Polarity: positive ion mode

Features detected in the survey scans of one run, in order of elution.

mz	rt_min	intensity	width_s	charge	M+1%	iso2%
193.937	2.31	7.1e0	3	-	-	-
171.994	2.31	7.1e0	9	-	-	-
100.508	2.33	8.1e0	8	-	-	-
132.105	2.33	7.1e0	8	-	-	-
388.214	2.33	1.2e1	3	-	-	-
142.957	2.33	7.1e0	4	-	-	-
112.021	2.33	6.1e0	4	-	-	-
113.013	2.33	2.0e0	3	-	-	-
159.966	2.34	1.4e1	3	-	-	-
115.963	2.34	1.1e1	7	-	-	-
345.215	2.34	6.1e0	3	-	-	-
184.975	2.35	7.1e0	9	-	-	-
112.014	2.35	7.1e0	5	-	-	-
570.014	2.35	2.0e0	4	-	-	-
139.978	2.36	7.1e0	5	-	-	-
100.016	2.36	2.0e0	6	-	-	-
106.984	2.36	2.0e0	4	-	-	-
112.956	2.37	1.1e1	10	-	-	-
114.974	2.38	1.9e1	7	-	-	-
161.083	2.38	2.0e0	4	-	-	-
158.004	2.38	1.6e1	10	-	-	-
117.940	2.38	1.3e1	3	-	-	-
114.077	2.38	3.0e0	6	-	-	-
128.032	2.39	6.1e0	3	-	-	-
130.006	2.41	5.1e0	4	-	-	-
388.144	2.41	4.1e0	5	-	-	-
163.092	2.42	6.1e0	3	-	-	-
348.079	2.42	5.1e0	6	-	-	-
131.969	2.42	5.1e0	5	-	-	-
121.085	2.43	1.0e1	3	-	-	-
314.167	2.43	5.1e0	4	-	-	-
186.958	2.44	3.6e1	20	-	-	-
415.118	2.44	2.0e0	3	-	-	-
127.041	2.44	3.0e0	4	-	-	-
202.951	2.45	6.1e0	7	-	-	-
171.994	2.46	1.0e1	2	-	-	-
281.054	2.46	4.1e0	6	-	-	-
111.018	2.47	2.5e1	13	-	-	-
143.961	2.47	1.7e1	5	-	-	-
147.055	2.47	6.1e0	3	-	-	-
171.067	2.47	3.0e0	3	-	-	-
242.890	2.48	3.0e0	6	-	-	-
288.190	2.49	1.0e1	3	-	-	-
141.001	2.49	4.0e0	6	-	-	-
159.965	2.49	1.0e1	4	-	-	-
241.899	2.49	8.1e0	6	-	-	-
343.208	2.49	5.1e0	3	-	-	-
130.969	2.50	3.9e1	4	-	-	-
111.984	2.50	9.2e0	4	-	-	-
143.116	2.51	4.4e0	4	-	-	-
116.074	2.52	1.1e1	4	-	-	-
113.001	2.52	9.1e0	3	-	-	-
130.052	2.52	4.1e0	9	-	-	-
127.977	2.53	7.9e0	2	-	-	-
149.062	2.55	3.6e1	2	-	-	-
103.055	2.55	3.2e1	3	-	-	-
391.280	2.55	7.1e0	5	-	-	-
114.081	2.55	4.1e0	6	-	-	-
606.304	2.55	3.0e0	4	-	-	-
385.055	2.55	2.1e0	3	-	-	-
218.991	2.55	2.0e0	7	-	-	-
107.050	2.57	1.8e1	3	-	-	-
101.089	2.57	2.0e0	4	-	-	-
100.072	2.58	3.4e0	5	-	-	-
195.915	2.59	4.7e0	4	-	-	-
129.953	2.59	4.1e0	8	-	-	-
260.159	2.60	1.1e1	4	-	-	-
112.015	2.60	1.0e1	9	-	-	-
112.959	2.60	1.3e1	6	-	-	-
156.962	2.60	9.1e0	4	-	-	-
613.162	2.60	3.0e0	2	-	-	-
114.976	2.61	1.5e1	5	-	-	-
157.092	2.64	2.0e0	5	-	-	-
330.158	2.65	2.0e0	4	-	-	-
112.516	2.66	3.0e0	5	-	-	-
226.973	2.66	2.0e0	5	-	-	-
111.985	2.66	1.4e1	5	-	-	-
169.978	2.66	9.1e0	8	-	-	-
112.019	2.68	1.1e1	4	-	-	-
102.090	2.68	3.0e0	7	-	-	-
172.062	2.68	2.0e0	4	-	-	-
195.922	2.69	3.0e0	9	-	-	-
115.965	2.70	1.4e1	14	-	-	-
145.931	2.70	1.3e1	5	-	-	-
490.166	2.70	5.1e0	4	-	-	-
154.982	2.71	1.2e1	5	-	-	-
166.091	2.71	1.1e1	5	-	-	-
475.095	2.71	6.1e0	4	-	-	-
319.131	2.71	4.7e0	6	-	-	-
187.974	2.71	4.1e0	6	-	-	-
382.182	2.72	9.1e0	5	-	-	-
131.969	2.73	4.1e0	7	-	-	-
112.955	2.74	7.4e0	4	-	-	-
142.974	2.74	6.1e0	3	-	-	-
177.056	2.75	1.1e1	4	-	-	-
114.975	2.76	1.1e1	7	-	-	-
561.288	2.76	4.1e0	3	-	-	-
100.506	2.77	1.1e1	6	-	-	-
116.062	2.77	5.1e0	5	-	-	-
130.056	2.77	4.1e0	2	-	-	-
517.208	2.77	2.0e0	4	-	-	-
143.115	2.78	7.4e0	5	-	-	-
149.952	2.78	5.1e0	6	-	-	-
186.957	2.79	3.8e1	10	-	-	-
158.007	2.79	1.3e1	6	-	-	-
114.072	2.79	7.1e0	5	-	-	-
171.105	2.79	6.4e0	4	-	-	-
208.941	2.79	4.1e0	4	-	-	-
120.082	2.81	5.1e0	5	-	-	-
145.931	2.82	1.7e1	5	-	-	-
143.963	2.82	1.3e1	3	-	-	-
111.978	2.82	1.1e1	5	-	-	-
202.952	2.82	6.0e0	11	-	-	-
126.954	2.83	3.3e0	6	-	-	-
396.112	2.84	2.0e0	4	-	-	-
112.961	2.85	1.4e1	7	-	-	-
220.051	2.85	1.4e1	2	-	-	-
231.976	2.86	1.2e1	5	-	-	-
113.060	2.86	4.1e0	3	-	-	-
549.285	2.87	2.0e0	5	-	-	-
452.122	2.88	3.0e0	4	-	-	-
101.043	2.88	2.0e0	4	-	-	-
127.961	2.88	2.0e0	4	-	-	-
241.889	2.88	8.1e0	7	-	-	-
110.016	2.88	7.1e0	5	-	-	-
131.939	2.88	3.0e0	4	-	-	-
165.061	2.88	3.0e0	3	-	-	-
401.214	2.89	7.1e0	5	-	-	-
111.516	2.89	4.1e0	4	-	-	-
120.078	2.89	3.0e0	4	-	-	-
347.194	2.90	9.1e0	5	-	-	-
160.957	2.90	2.0e0	4	-	-	-
450.213	2.91	2.0e0	4	-	-	-
100.511	2.92	9.1e0	10	-	-	-
135.103	2.93	2.6e1	3	-	-	-
403.254	2.93	3.0e0	3	-	-	-
513.071	2.93	6.1e0	3	-	-	-
147.973	2.93	2.0e0	5	-	-	-
229.157	2.94	2.8e1	3	-	-	-
281.083	2.94	4.4e0	3	-	-	-
316.192	2.94	4.1e0	3	-	-	-
168.068	2.95	1.6e1	3	-	-	-
112.016	2.96	1.5e1	10	-	-	-
100.511	2.97	1.0e1	2	-	-	-
130.073	2.97	5.1e0	4	-	-	-
345.138	2.99	9.1e0	5	-	-	-
303.884	2.99	5.1e0	5	-	-	-
363.173	2.99	3.0e0	5	-	-	-
111.520	2.99	4.9e0	3	-	-	-
131.969	2.99	4.2e0	3	-	-	-
158.008	3.00	1.6e1	3	-	-	-
139.988	3.00	9.4e0	4	-	-	-
102.009	3.00	6.1e0	3	-	-	-
154.992	3.01	1.4e1	2	-	-	-
143.957	3.01	1.2e1	4	-	-	-
258.884	3.01	7.1e0	5	-	-	-
201.956	3.01	4.1e0	4	-	-	-
208.943	3.02	1.0e1	2	-	-	-
199.991	3.03	3.0e0	4	-	-	-
679.214	3.04	2.0e0	3	-	-	-
450.148	3.04	2.3e1	4	-	-	-
141.005	3.04	8.1e0	4	-	-	-
102.506	3.05	2.0e0	5	-	-	-
206.046	3.07	2.2e1	4	-	-	-
111.985	3.07	1.3e1	5	-	-	-
116.071	3.07	8.1e0	6	-	-	-
111.020	3.08	3.2e1	32	-	-	-
151.995	3.08	1.3e1	2	-	-	-
170.020	3.08	2.7e0	5	-	-	-
154.974	3.09	1.3e1	4	-	-	-
115.963	3.10	1.2e1	7	-	-	-
176.974	3.10	4.1e0	4	-	-	-
103.036	3.10	4.1e0	4	-	-	-
100.012	3.11	4.1e0	4	-	-	-
186.959	3.12	3.9e1	8	-	-	-
112.013	3.12	1.1e1	3	-	-	-
157.086	3.13	1.3e1	4	-	-	-
100.509	3.13	1.0e1	4	-	-	-
139.027	3.13	7.1e0	4	-	-	-
700.145	3.15	3.0e1	5	-	-	-
137.964	3.15	5.1e0	5	-	-	-
461.252	3.15	5.1e0	3	-	-	-
141.963	3.16	4.0e1	5	-	-	-
112.962	3.16	1.2e1	9	-	-	-
139.992	3.16	1.0e1	2	-	-	-
158.002	3.17	2.4e1	12	-	-	-
143.962	3.17	1.3e1	5	-	-	-
112.021	3.17	1.2e1	5	-	-	-
116.075	3.17	9.2e0	3	-	-	-
363.166	3.18	3.0e0	3	-	-	-
155.969	3.19	2.0e0	5	-	-	-
192.064	3.20	2.3e1	3	-	-	-
132.080	3.20	6.1e0	5	-	-	-
209.093	3.20	2.9e1	3	-	-	-
130.062	3.20	1.1e1	4	-	-	-
115.964	3.21	7.1e0	4	-	-	-
295.169	3.23	3.4e1	3	-	-	-
353.094	3.23	3.2e1	3	-	-	-
267.139	3.24	3.6e1	3	-	-	-
111.978	3.24	1.1e1	5	-	-	-
